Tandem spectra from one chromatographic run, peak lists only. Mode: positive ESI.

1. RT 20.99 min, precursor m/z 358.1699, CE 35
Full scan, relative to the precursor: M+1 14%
114.907 | 7.0; 133.063 | 2.2; 150.041 | 2.7; 162.925 | 2.1; 178.880 | 3.0; 208.875 | 13.4; 226.023 | 2.9; 241.014 | 3.0; 258.089 | 8.3; 258.894 | 31.6; 294.266 | 18.9; 295.043 | 100.0; 340.290 | 59.6; 340.900 | 31.2

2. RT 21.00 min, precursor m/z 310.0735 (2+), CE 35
130.997 | 95.5; 244.983 | 35.4; 271.988 | 45.3; 277.990 | 50.6; 301.022 | 100.0; 301.728 | 8.4; 358.332 | 25.1; 359.170 | 89.9; 360.256 | 7.0; 413.154 | 12.6; 488.321 | 15.5; 489.220 | 62.6; 490.354 | 6.6; 543.315 | 15.7

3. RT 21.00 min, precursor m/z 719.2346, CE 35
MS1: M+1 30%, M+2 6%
313.303 | 56.0; 409.950 | 99.0; 496.965 | 44.2; 548.252 | 91.8; 553.228 | 100.0; 555.165 | 71.2; 701.560 | 46.2

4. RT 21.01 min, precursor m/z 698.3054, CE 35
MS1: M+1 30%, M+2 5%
321.188 | 96.0; 342.314 | 29.7; 389.876 | 29.2; 485.215 | 53.7; 490.009 | 44.6; 540.128 | 25.0; 552.363 | 60.2; 571.210 | 25.0; 592.641 | 100.0; 598.547 | 29.2; 610.279 | 25.0; 635.969 | 57.9; 663.020 | 54.6; 681.687 | 60.7

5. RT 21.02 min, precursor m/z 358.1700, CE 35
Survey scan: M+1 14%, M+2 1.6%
114.963 | 7.2; 133.016 | 1.8; 150.129 | 2.3; 162.924 | 3.3; 179.022 | 2.5; 208.858 | 13.2; 226.010 | 5.7; 240.945 | 2.0; 258.129 | 5.7; 258.900 | 33.7; 276.914 | 2.1; 294.283 | 21.5; 295.056 | 100.0; 340.705 | 72.3

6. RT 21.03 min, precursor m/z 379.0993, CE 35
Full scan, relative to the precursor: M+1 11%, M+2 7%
136.915 | 20.6; 171.051 | 12.3; 242.990 | 11.9; 247.141 | 44.0; 263.062 | 13.1; 272.995 | 17.0; 273.980 | 16.6; 290.187 | 13.2; 321.182 | 15.0; 332.896 | 17.4; 341.009 | 15.4; 343.240 | 11.3; 361.005 | 100.0; 361.654 | 12.8

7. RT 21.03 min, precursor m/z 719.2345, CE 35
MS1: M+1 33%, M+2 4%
247.152 | 67.0; 574.502 | 29.3; 585.259 | 53.6; 661.005 | 61.5; 700.892 | 100.0

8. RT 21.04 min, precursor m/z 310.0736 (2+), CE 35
130.924 | 100.0; 181.079 | 7.5; 244.936 | 34.2; 272.024 | 34.7; 277.965 | 45.0; 278.614 | 7.2; 300.989 | 98.1; 301.751 | 7.6; 358.275 | 22.4; 359.128 | 94.3; 413.162 | 17.2; 488.181 | 17.0; 489.200 | 60.5; 543.225 | 13.8

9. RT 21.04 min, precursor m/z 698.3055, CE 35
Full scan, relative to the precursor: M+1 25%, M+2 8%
225.284 | 45.4; 267.206 | 58.5; 486.015 | 52.6; 505.913 | 82.4; 526.174 | 100.0; 527.623 | 65.1; 568.012 | 75.8; 582.531 | 76.0; 584.410 | 68.7; 592.361 | 45.5; 651.961 | 34.4; 659.362 | 53.9; 680.437 | 30.9; 685.798 | 67.0

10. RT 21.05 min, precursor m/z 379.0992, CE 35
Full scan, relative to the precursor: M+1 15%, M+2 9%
247.134 | 69.3; 254.742 | 16.4; 272.014 | 14.1; 273.150 | 40.2; 276.263 | 19.5; 277.084 | 32.2; 289.012 | 21.4; 311.982 | 20.4; 313.048 | 19.8; 331.292 | 17.5; 333.198 | 56.0; 348.707 | 17.1; 360.194 | 16.2; 361.072 | 100.0

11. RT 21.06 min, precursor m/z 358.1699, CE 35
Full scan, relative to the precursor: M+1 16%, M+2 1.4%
106.065 | 1.5; 114.965 | 8.8; 133.010 | 1.7; 150.037 | 2.0; 162.951 | 3.1; 179.045 | 2.3; 208.897 | 15.4; 226.055 | 4.0; 241.022 | 2.0; 258.153 | 9.4; 258.911 | 35.8; 276.895 | 2.9; 295.001 | 100.0; 339.689 | 10.0

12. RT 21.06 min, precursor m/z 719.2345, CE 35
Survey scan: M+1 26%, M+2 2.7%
217.242 | 34.9; 362.740 | 100.0; 379.300 | 95.4; 452.877 | 79.6; 459.407 | 73.9; 527.285 | 29.0; 553.324 | 44.7; 571.242 | 55.9; 586.809 | 31.7

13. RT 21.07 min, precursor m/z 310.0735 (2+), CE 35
130.927 | 100.0; 244.943 | 34.4; 263.092 | 6.7; 272.029 | 33.9; 278.013 | 48.5; 300.985 | 91.5; 301.644 | 11.2; 358.065 | 16.5; 359.093 | 95.7; 413.163 | 11.4; 488.152 | 15.3; 489.177 | 51.8; 490.257 | 6.1; 543.237 | 13.6

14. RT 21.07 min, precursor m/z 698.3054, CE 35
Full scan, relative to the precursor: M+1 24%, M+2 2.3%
325.329 | 22.3; 369.030 | 30.0; 394.191 | 50.2; 527.713 | 84.9; 536.150 | 15.4; 601.060 | 58.5; 602.262 | 44.1; 638.503 | 37.5; 652.431 | 100.0

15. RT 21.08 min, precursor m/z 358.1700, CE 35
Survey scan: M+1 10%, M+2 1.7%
114.961 | 7.4; 150.070 | 4.0; 163.073 | 2.4; 178.878 | 4.9; 208.760 | 17.3; 226.111 | 3.0; 241.171 | 1.8; 257.939 | 5.6; 258.885 | 40.8; 277.037 | 2.4; 293.258 | 1.9; 295.052 | 100.0; 339.933 | 21.8; 340.699 | 68.3

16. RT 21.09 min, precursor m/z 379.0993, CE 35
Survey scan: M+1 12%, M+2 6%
183.191 | 18.7; 217.118 | 27.1; 230.988 | 15.9; 247.078 | 100.0; 264.855 | 18.0; 271.982 | 28.1; 275.995 | 27.5; 289.104 | 28.6; 313.260 | 26.5; 317.041 | 17.1; 333.033 | 51.5; 351.135 | 22.0; 361.033 | 71.1; 363.080 | 22.4

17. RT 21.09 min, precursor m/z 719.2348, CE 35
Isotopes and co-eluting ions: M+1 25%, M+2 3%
274.888 | 32.6; 379.341 | 68.1; 510.946 | 16.4; 526.878 | 58.4; 553.214 | 60.0; 608.566 | 100.0; 621.256 | 11.0; 696.673 | 76.1; 701.047 | 17.3

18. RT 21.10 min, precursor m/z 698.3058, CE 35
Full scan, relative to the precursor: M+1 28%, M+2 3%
446.914 | 38.7; 609.315 | 21.2; 638.059 | 100.0; 652.194 | 49.7; 653.521 | 59.5

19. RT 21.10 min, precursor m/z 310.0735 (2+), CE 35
130.991 | 92.7; 244.952 | 38.0; 271.958 | 37.8; 278.029 | 53.3; 300.553 | 28.2; 301.206 | 85.0; 358.079 | 19.4; 359.155 | 100.0; 360.217 | 7.1; 413.308 | 9.1; 488.284 | 14.4; 489.183 | 55.6; 490.179 | 7.5; 543.228 | 16.7

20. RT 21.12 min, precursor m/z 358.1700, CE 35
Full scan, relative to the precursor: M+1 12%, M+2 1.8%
114.949 | 8.9; 132.987 | 1.9; 150.083 | 2.5; 162.970 | 3.5; 178.914 | 3.6; 208.926 | 14.1; 226.101 | 2.6; 241.090 | 2.0; 257.979 | 4.3; 258.722 | 40.3; 294.340 | 27.5; 294.949 | 100.0; 339.827 | 13.9; 340.681 | 69.2

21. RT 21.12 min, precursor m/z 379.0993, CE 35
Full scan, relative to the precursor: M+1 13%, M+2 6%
137.151 | 23.1; 231.071 | 16.3; 247.192 | 100.0; 251.167 | 10.4; 275.020 | 22.5; 290.769 | 10.2; 314.989 | 10.8; 318.295 | 17.3; 319.081 | 16.3; 333.232 | 28.5; 342.861 | 10.4; 360.390 | 46.4; 361.056 | 56.6; 369.355 | 34.1

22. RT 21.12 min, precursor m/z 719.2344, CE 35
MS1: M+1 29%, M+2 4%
394.798 | 60.4; 409.234 | 65.5; 442.893 | 37.5; 493.457 | 55.9; 523.277 | 43.4; 527.360 | 97.3; 585.272 | 52.7; 619.234 | 39.6; 628.601 | 32.5; 653.551 | 100.0

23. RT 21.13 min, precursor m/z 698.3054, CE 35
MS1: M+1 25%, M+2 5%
224.914 | 16.2; 286.115 | 17.2; 409.221 | 66.7; 505.255 | 18.2; 518.061 | 29.2; 528.205 | 100.0; 654.226 | 20.1; 661.875 | 11.1; 679.629 | 39.2

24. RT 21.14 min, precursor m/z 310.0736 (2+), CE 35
130.960 | 100.0; 244.503 | 10.2; 245.233 | 28.4; 272.093 | 33.6; 277.519 | 9.1; 278.183 | 42.5; 301.019 | 96.8; 301.735 | 9.9; 358.261 | 20.1; 359.119 | 94.9; 413.176 | 10.8; 488.153 | 12.0; 489.171 | 62.2; 543.313 | 15.7

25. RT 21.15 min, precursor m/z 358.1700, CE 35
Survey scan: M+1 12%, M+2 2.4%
114.974 | 5.1; 133.069 | 1.9; 145.094 | 1.4; 149.976 | 2.0; 163.004 | 2.4; 178.916 | 4.5; 208.914 | 13.1; 226.036 | 3.1; 241.119 | 2.0; 258.759 | 35.3; 293.789 | 4.6; 294.931 | 100.0; 339.901 | 9.2; 340.740 | 57.1

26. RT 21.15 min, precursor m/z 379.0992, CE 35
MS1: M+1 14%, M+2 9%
181.076 | 13.6; 217.183 | 11.0; 230.997 | 13.1; 234.223 | 12.2; 247.183 | 25.3; 274.088 | 12.0; 276.080 | 31.2; 289.165 | 13.0; 301.143 | 15.7; 312.060 | 14.3; 330.995 | 10.3; 333.225 | 18.2; 343.166 | 25.6; 360.887 | 100.0

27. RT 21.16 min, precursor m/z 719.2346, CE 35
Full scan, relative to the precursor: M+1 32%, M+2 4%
377.235 | 92.2; 379.256 | 41.9; 395.019 | 46.8; 527.144 | 100.0; 545.131 | 14.9; 553.191 | 19.5; 603.339 | 57.6; 673.063 | 54.9

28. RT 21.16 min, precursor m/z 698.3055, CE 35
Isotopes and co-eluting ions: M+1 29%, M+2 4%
447.342 | 47.4; 475.112 | 22.2; 490.001 | 19.5; 505.913 | 100.0; 519.054 | 24.4; 636.032 | 61.6; 669.318 | 68.1; 680.142 | 32.6

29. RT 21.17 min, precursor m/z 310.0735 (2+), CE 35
130.967 | 93.3; 180.035 | 9.2; 244.974 | 33.8; 262.987 | 9.9; 271.977 | 33.2; 277.993 | 50.7; 301.002 | 90.9; 358.173 | 21.5; 359.103 | 100.0; 360.108 | 8.9; 413.207 | 11.8; 488.175 | 17.5; 489.181 | 56.1; 543.077 | 17.4

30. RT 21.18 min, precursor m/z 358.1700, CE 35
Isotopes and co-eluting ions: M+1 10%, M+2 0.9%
114.964 | 8.7; 132.949 | 1.6; 145.025 | 1.4; 150.102 | 3.4; 162.984 | 2.3; 178.863 | 3.8; 208.912 | 20.8; 226.082 | 2.2; 241.011 | 4.1; 257.861 | 5.9; 258.787 | 44.1; 295.127 | 100.0; 339.754 | 13.8; 340.745 | 84.0

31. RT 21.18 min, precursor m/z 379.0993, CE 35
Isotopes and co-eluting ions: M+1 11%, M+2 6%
180.817 | 26.6; 243.108 | 37.3; 247.173 | 78.8; 276.145 | 29.2; 277.012 | 100.0; 289.094 | 29.6; 290.795 | 16.7; 313.183 | 39.6; 319.397 | 61.8; 322.938 | 73.9; 331.142 | 14.4; 351.287 | 30.0; 361.068 | 90.9; 369.772 | 22.7

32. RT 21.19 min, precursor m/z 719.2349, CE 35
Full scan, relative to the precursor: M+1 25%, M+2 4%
216.248 | 86.5; 414.989 | 47.2; 497.365 | 41.2; 527.230 | 89.9; 553.274 | 14.2; 695.568 | 100.0; 701.389 | 44.4

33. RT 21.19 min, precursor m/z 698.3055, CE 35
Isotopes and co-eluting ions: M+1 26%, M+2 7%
253.884 | 32.8; 538.175 | 31.0; 607.632 | 65.4; 652.051 | 25.2; 662.370 | 100.0

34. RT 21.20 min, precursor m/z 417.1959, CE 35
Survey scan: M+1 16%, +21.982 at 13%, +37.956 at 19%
243.133 | 20.3; 252.813 | 29.7; 287.335 | 71.2; 289.128 | 23.4; 317.171 | 20.4; 341.133 | 24.3; 350.357 | 23.2; 356.131 | 19.5; 363.882 | 53.7; 370.222 | 35.4; 371.196 | 50.6; 381.371 | 50.7; 389.228 | 24.8; 398.729 | 100.0

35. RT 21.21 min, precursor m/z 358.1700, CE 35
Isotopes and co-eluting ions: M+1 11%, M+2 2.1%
114.973 | 7.4; 145.042 | 1.1; 150.021 | 3.4; 162.958 | 2.4; 178.933 | 3.2; 208.856 | 10.5; 225.934 | 2.2; 241.022 | 2.1; 277.093 | 1.5; 294.890 | 100.0; 339.703 | 8.5; 340.686 | 54.1

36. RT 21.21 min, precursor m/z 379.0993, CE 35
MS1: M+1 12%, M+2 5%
247.246 | 35.9; 271.821 | 27.6; 276.228 | 82.4; 277.116 | 51.5; 289.149 | 23.0; 289.872 | 18.3; 312.138 | 39.2; 312.793 | 28.2; 331.182 | 18.9; 332.207 | 15.7; 347.365 | 18.2; 349.052 | 24.5; 359.704 | 20.2; 361.227 | 100.0

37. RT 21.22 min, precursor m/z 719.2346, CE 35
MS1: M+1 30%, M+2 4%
466.933 | 30.9; 510.835 | 25.6; 527.336 | 100.0; 539.153 | 28.2; 585.265 | 16.6; 621.022 | 54.0; 629.482 | 68.3; 674.505 | 33.6; 683.311 | 18.9

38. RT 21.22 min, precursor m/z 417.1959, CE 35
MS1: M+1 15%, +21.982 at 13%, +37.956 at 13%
162.885 | 62.3; 269.338 | 17.8; 305.001 | 40.5; 313.150 | 92.1; 320.078 | 21.0; 329.087 | 74.2; 356.890 | 15.6; 370.307 | 32.4; 371.055 | 22.5; 373.005 | 30.3; 386.883 | 40.0; 389.700 | 20.6; 399.009 | 100.0; 399.660 | 48.7

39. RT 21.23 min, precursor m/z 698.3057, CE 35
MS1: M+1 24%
450.293 | 12.4; 590.188 | 36.6; 591.314 | 18.0; 599.834 | 29.7; 652.208 | 100.0

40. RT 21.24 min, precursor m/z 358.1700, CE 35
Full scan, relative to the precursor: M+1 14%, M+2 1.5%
114.909 | 6.3; 133.048 | 1.8; 150.060 | 2.4; 162.973 | 1.9; 178.918 | 2.2; 208.795 | 9.6; 226.070 | 2.4; 240.905 | 3.4; 258.750 | 32.4; 276.913 | 2.1; 294.841 | 100.0

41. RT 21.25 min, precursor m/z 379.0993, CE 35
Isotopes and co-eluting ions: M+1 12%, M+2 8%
245.122 | 23.4; 271.868 | 50.0; 274.122 | 22.9; 276.000 | 62.2; 277.204 | 39.2; 301.094 | 28.4; 302.075 | 28.0; 303.297 | 41.2; 312.191 | 42.7; 313.155 | 24.7; 318.970 | 20.4; 320.281 | 17.6; 332.807 | 23.2; 361.069 | 100.0

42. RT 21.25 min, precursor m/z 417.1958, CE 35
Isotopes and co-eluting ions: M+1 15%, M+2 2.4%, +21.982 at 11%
132.993 | 20.6; 149.021 | 22.6; 209.022 | 79.3; 211.102 | 25.0; 295.143 | 30.5; 312.201 | 25.5; 324.863 | 24.4; 329.031 | 35.6; 336.195 | 24.6; 370.995 | 100.0; 372.130 | 21.5; 381.701 | 32.9; 387.427 | 34.8; 399.321 | 89.1

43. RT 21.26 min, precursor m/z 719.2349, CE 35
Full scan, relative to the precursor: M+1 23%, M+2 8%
379.234 | 100.0; 424.781 | 54.3; 672.559 | 51.7; 673.278 | 74.4; 689.055 | 66.8

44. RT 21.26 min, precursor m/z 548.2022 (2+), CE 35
291.298 | 11.0; 293.349 | 11.2; 325.935 | 20.5; 365.415 | 43.2; 368.704 | 18.0; 372.201 | 14.7; 377.315 | 38.0; 399.379 | 21.9; 416.156 | 18.8; 444.037 | 100.0; 476.237 | 10.3; 532.522 | 79.0; 538.377 | 22.4; 788.170 | 14.7

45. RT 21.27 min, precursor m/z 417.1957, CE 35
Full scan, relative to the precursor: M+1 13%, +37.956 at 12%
208.819 | 29.7; 237.107 | 35.5; 244.151 | 19.7; 249.195 | 28.1; 253.154 | 20.8; 285.249 | 41.8; 313.043 | 49.6; 325.123 | 18.3; 337.179 | 47.8; 369.370 | 24.3; 370.916 | 100.0; 373.153 | 19.0; 399.313 | 97.6; 408.677 | 18.1

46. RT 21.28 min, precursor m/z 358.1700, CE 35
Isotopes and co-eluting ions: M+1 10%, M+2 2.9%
114.947 | 6.8; 150.056 | 2.5; 162.949 | 2.7; 178.785 | 2.9; 208.872 | 14.7; 226.073 | 3.0; 240.926 | 1.8; 257.856 | 4.8; 258.787 | 32.1; 276.943 | 1.8; 293.915 | 9.7; 294.993 | 100.0; 339.666 | 5.8

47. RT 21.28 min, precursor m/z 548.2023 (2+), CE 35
295.924 | 24.8; 298.356 | 25.4; 340.527 | 22.8; 356.189 | 100.0; 366.199 | 20.9; 378.882 | 38.7; 382.936 | 30.4; 425.815 | 47.2; 443.912 | 44.9; 457.065 | 50.1; 468.981 | 58.7; 493.659 | 23.8; 503.850 | 28.3; 528.141 | 81.0

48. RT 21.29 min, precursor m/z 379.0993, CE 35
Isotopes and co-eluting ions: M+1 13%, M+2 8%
247.283 | 9.4; 271.990 | 21.8; 275.968 | 100.0; 276.985 | 26.2; 289.001 | 27.0; 301.101 | 12.4; 302.140 | 9.2; 311.903 | 13.1; 319.021 | 11.7; 321.138 | 9.1; 332.930 | 11.6; 333.841 | 8.3; 343.225 | 9.9; 361.151 | 30.5

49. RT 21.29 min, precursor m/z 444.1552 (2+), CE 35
163.012 | 1.2; 208.923 | 1.2; 236.075 | 3.4; 316.950 | 2.6; 340.027 | 100.0; 340.812 | 3.7; 398.088 | 1.3; 425.220 | 2.7; 471.223 | 6.3

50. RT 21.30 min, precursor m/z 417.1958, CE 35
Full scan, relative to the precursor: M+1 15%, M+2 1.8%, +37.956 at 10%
208.882 | 41.9; 225.200 | 9.9; 255.148 | 15.3; 295.997 | 11.1; 312.376 | 22.5; 313.231 | 16.3; 325.056 | 65.1; 353.230 | 9.8; 363.071 | 24.9; 371.306 | 88.5; 387.015 | 26.1; 388.284 | 13.6; 399.069 | 100.0; 408.212 | 9.2

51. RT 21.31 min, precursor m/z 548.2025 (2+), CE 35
213.237 | 62.3; 319.527 | 60.2; 352.142 | 100.0; 369.433 | 40.8; 378.262 | 46.6; 379.059 | 38.3; 415.197 | 57.5; 434.322 | 23.4; 486.049 | 72.7; 521.048 | 98.8; 530.442 | 33.4; 531.488 | 23.3; 539.535 | 51.5; 888.623 | 57.2

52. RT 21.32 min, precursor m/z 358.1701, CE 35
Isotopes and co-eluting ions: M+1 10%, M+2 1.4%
114.921 | 8.6; 133.068 | 2.3; 150.012 | 3.5; 162.969 | 2.9; 179.153 | 2.8; 208.255 | 2.6; 208.973 | 13.1; 226.035 | 3.4; 241.030 | 2.7; 257.863 | 8.4; 258.859 | 41.4; 294.261 | 29.5; 294.992 | 100.0; 340.717 | 70.8

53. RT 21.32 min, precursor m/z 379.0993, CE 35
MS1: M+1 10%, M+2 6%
181.842 | 16.9; 217.120 | 25.1; 247.172 | 18.1; 272.071 | 28.1; 273.143 | 16.5; 276.108 | 84.3; 277.025 | 30.5; 287.951 | 36.1; 289.099 | 21.9; 311.291 | 21.9; 313.013 | 35.1; 342.158 | 41.4; 359.988 | 16.5; 361.024 | 100.0

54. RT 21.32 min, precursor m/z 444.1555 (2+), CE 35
162.942 | 1.2; 236.042 | 3.6; 316.974 | 2.5; 340.020 | 100.0; 340.842 | 3.7; 398.207 | 1.1; 425.091 | 2.6; 471.241 | 7.1

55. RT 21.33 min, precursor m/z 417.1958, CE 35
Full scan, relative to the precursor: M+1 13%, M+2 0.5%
163.171 | 26.5; 208.998 | 70.4; 283.313 | 35.2; 290.165 | 23.3; 313.263 | 42.4; 325.045 | 74.9; 343.162 | 19.4; 353.036 | 18.7; 355.104 | 18.4; 370.364 | 51.4; 371.129 | 95.8; 394.175 | 27.6; 398.391 | 42.4; 399.161 | 100.0

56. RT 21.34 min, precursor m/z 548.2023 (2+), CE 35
208.761 | 51.9; 264.335 | 22.6; 309.478 | 25.4; 339.227 | 17.3; 370.856 | 35.5; 415.556 | 13.0; 416.366 | 30.4; 432.233 | 18.1; 434.379 | 18.4; 449.977 | 80.9; 487.230 | 56.0; 504.395 | 50.2; 530.239 | 100.0; 677.886 | 15.2

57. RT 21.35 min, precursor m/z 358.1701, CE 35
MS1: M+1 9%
115.014 | 8.3; 132.832 | 1.7; 150.067 | 2.8; 163.025 | 2.3; 178.894 | 2.8; 209.013 | 13.2; 226.040 | 2.9; 241.115 | 2.0; 257.953 | 6.6; 258.776 | 34.1; 295.101 | 100.0; 339.080 | 2.6; 340.328 | 39.0; 341.035 | 27.5

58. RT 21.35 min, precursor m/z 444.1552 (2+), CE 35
208.835 | 1.2; 236.023 | 4.7; 316.984 | 2.2; 339.104 | 1.5; 340.031 | 100.0; 340.707 | 2.7; 397.041 | 1.1; 398.040 | 1.2; 425.103 | 2.6; 471.179 | 6.2

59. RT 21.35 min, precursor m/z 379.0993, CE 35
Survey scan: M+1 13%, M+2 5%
137.037 | 7.3; 246.989 | 30.9; 259.151 | 11.9; 271.929 | 41.2; 276.093 | 72.2; 277.147 | 100.0; 288.145 | 13.4; 289.169 | 21.8; 301.158 | 14.4; 302.220 | 59.0; 312.069 | 10.6; 313.038 | 14.1; 360.234 | 20.8; 361.027 | 32.3

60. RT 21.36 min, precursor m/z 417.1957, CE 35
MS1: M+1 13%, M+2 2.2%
127.138 | 9.7; 148.840 | 7.5; 172.858 | 7.9; 188.921 | 19.7; 208.866 | 100.0; 210.995 | 8.3; 253.112 | 9.5; 255.157 | 7.5; 312.763 | 36.0; 325.095 | 90.0; 329.189 | 16.5; 369.422 | 7.3; 371.244 | 23.9; 379.187 | 16.7

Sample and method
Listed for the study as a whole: Petroselinum crispum, blank sample
MS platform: LTQ-FT (Thermo Fisher Scientific)
Sample: cultivar: Paramount; tissue: shoot; treatment: cultivation shelf grown, 15N labeled; organism: Petroselinum crispum
Study: LC-MS analysis of parsley
